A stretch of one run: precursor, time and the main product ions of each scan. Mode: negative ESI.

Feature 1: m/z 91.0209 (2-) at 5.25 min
strong (>30%): 93.000 74.990
medium (5-30%): 91.021 75.961 59.966
weak (<5%): 59.013

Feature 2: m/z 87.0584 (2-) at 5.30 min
strong (>30%): 87.044

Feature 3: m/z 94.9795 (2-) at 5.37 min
strong (>30%): 94.980 76.969

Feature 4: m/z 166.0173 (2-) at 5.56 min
strong (>30%): 166.018 79.956
weak (<5%): 138.055 122.069 122.060 120.053 108.045 83.872 80.964

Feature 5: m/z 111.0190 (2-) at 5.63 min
strong (>30%): 111.019
weak (<5%): 121.785 118.302 96.727 96.223 91.247 87.938 87.932 86.360 83.989 83.912 83.726 80.382 80.294 80.289 80.236 76.762 73.606 73.597 71.369 70.693 70.245 57.302

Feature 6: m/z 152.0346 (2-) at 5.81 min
strong (>30%): 152.035 108.045
weak (<5%): 126.055 107.037

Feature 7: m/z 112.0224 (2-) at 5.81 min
strong (>30%): 112.023
weak (<5%): 121.779 106.766 97.038 87.973 84.058 83.987 83.868 77.939 77.827 76.864 76.731 73.688 73.653 73.512

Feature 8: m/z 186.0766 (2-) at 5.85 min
strong (>30%): 186.077
medium (5-30%): 142.087 84.045
weak (<5%): 168.066 155.851 133.621 107.878 102.054 96.557 96.462 87.776 86.362 85.028 83.861 82.029 80.145

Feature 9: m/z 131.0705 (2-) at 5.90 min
strong (>30%): 131.071 85.065 71.049
medium (5-30%): 129.055 113.060 87.080 57.033
weak (<5%): 133.811 107.880 106.719 96.661 96.587 96.224 92.230 87.943 87.930 86.365 84.059 84.032 83.900 83.820 80.360 80.306 77.942 76.881 76.854 76.837 73.616 73.560 70.605 70.582 69.033 54.128 54.072

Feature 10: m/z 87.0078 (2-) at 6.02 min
strong (>30%): 87.008
medium (5-30%): 96.226 83.624 83.518 79.889 79.854 77.940 76.463 76.421 73.334 70.693 70.188 58.932

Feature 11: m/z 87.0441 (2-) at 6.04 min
strong (>30%): 87.044
weak (<5%): 99.975 83.976 83.917 83.908 83.740 76.833 76.777 76.650 76.621 73.579 73.573 73.431 73.398 70.695 70.374 65.652

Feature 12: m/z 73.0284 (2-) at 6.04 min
strong (>30%): 73.028
weak (<5%): 87.991 87.799 86.358 84.034 83.915 80.141 77.939 76.706 70.694 70.649 70.437 70.267 67.649 67.602

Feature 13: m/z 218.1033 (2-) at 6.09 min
strong (>30%): 218.104 146.082 88.039
medium (5-30%): 160.063 71.049 71.013
weak (<5%): 134.047 133.051 107.036 99.044 59.013

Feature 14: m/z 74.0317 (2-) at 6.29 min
strong (>30%): 74.032
weak (<5%): 92.442 92.236 80.348 77.941 76.901 76.896 67.879

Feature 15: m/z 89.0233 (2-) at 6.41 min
strong (>30%): 89.023
weak (<5%): 107.884 87.008 86.370 77.948 77.027 73.805 70.700 67.835 64.422 62.787 58.941 54.131 51.652

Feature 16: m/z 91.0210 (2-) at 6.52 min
strong (>30%): 93.000 74.990
medium (5-30%): 91.021 75.961 59.966
weak (<5%): 107.885 77.946 59.013

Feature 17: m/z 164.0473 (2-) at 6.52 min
strong (>30%): 142.053 133.065 121.029
medium (5-30%): 203.034 159.044 147.044 131.049 119.049 106.041 79.284 79.279
weak (<5%): 155.956 142.554 134.068 133.707 108.021 107.049 106.028 100.365 100.358 95.528 91.010 91.004 87.351 86.826 86.820 82.952 82.924 79.326 75.874 75.823 70.698 64.926 64.419 57.879 54.128

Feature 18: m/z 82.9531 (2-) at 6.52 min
strong (>30%): 82.953
medium (5-30%): 66.958

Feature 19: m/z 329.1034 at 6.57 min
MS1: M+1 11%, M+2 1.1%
strong (>30%): 329.104
medium (5-30%): 285.114 241.124 131.049 109.065
weak (<5%): 311.093 267.103 249.093 203.034 179.071 159.045 133.065 121.029 119.049 107.049 106.042 93.034 92.025 65.039

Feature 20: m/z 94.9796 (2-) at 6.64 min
strong (>30%): 94.980 76.969

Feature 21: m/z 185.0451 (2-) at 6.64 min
strong (>30%): 185.045 167.035 125.024
medium (5-30%): 143.035 141.054 123.044 113.024 111.008 99.044 87.007 85.029 83.012 59.013 55.018
weak (<5%): 155.883 141.018 133.645 121.789 113.059 109.028 97.028 88.051 86.364 84.124 84.090 84.056 83.924 81.033 80.422 80.235 80.211 80.188 76.959 76.934 76.904 73.028

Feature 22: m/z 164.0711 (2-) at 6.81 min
strong (>30%): 164.071 147.045
medium (5-30%): 72.008
weak (<5%): 134.053 120.044 107.886 83.525

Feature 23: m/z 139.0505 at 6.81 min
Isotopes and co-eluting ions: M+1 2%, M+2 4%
strong (>30%): 139.050 88.011 77.943 76.993 76.950

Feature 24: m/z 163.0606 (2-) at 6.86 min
strong (>30%): 163.061 133.050
medium (5-30%): 145.050 75.008
weak (<5%): 184.391 156.073 156.056 133.804 133.793 121.785 119.050 115.039 105.018 92.139 89.482 87.008 86.361 84.129 83.882 83.799 80.301 80.250 77.942 76.704 76.699 75.044 73.479 73.028 72.992 70.697 66.480 65.434 61.028 59.013 58.935

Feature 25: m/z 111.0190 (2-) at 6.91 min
strong (>30%): 111.019
weak (<5%): 122.814 102.023 100.807 88.217 88.185 88.056 87.443 86.496 86.361 84.228 84.222 84.153 84.148 84.102 80.520 80.378 77.942 77.058 76.992 76.948 73.837 73.795 70.752 64.575 64.176 63.281

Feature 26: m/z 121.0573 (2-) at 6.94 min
strong (>30%): 225.610 193.177 156.071 156.055 141.091 133.804 133.791 127.008 126.374 87.999 87.834 84.047 84.034 84.028 84.013 83.999 83.962 76.892 73.646 73.628 73.586 70.698 70.617 58.938 54.130

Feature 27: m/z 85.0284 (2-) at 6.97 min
strong (>30%): 85.029 57.034 55.018
medium (5-30%): 80.517 76.994 76.960 73.797 73.753 73.721 72.685 70.708 70.696 70.682 61.148

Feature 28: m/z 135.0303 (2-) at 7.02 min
strong (>30%): 135.031 92.024
medium (5-30%): 65.013
weak (<5%): 133.014 106.027 86.353 66.009

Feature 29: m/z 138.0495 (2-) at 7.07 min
strong (>30%): 147.045
medium (5-30%): 156.236 156.222 148.051 145.065 133.940 133.064 123.032 119.050 77.942
weak (<5%): 148.064 117.616 96.225 87.649 86.360 83.760 77.499 76.979 73.830 73.793 64.414

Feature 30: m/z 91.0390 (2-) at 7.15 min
strong (>30%): 93.000 74.990 59.013
medium (5-30%): 71.013 59.966
weak (<5%): 91.039 89.024 77.936 77.080 77.063 76.968 75.961 73.823 72.992 70.778 58.931 58.005

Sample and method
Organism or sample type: Homo sapiens
MS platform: Thermo Q Exactive HF hybrid Orbitrap
This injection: material: feces; clinical group: peanut allergic; chromatography: HILIC; SeQuant ZIC-pHILIC (150 x 2.1 mm,5um); allergic infant: Allergic 8 yrs
Study: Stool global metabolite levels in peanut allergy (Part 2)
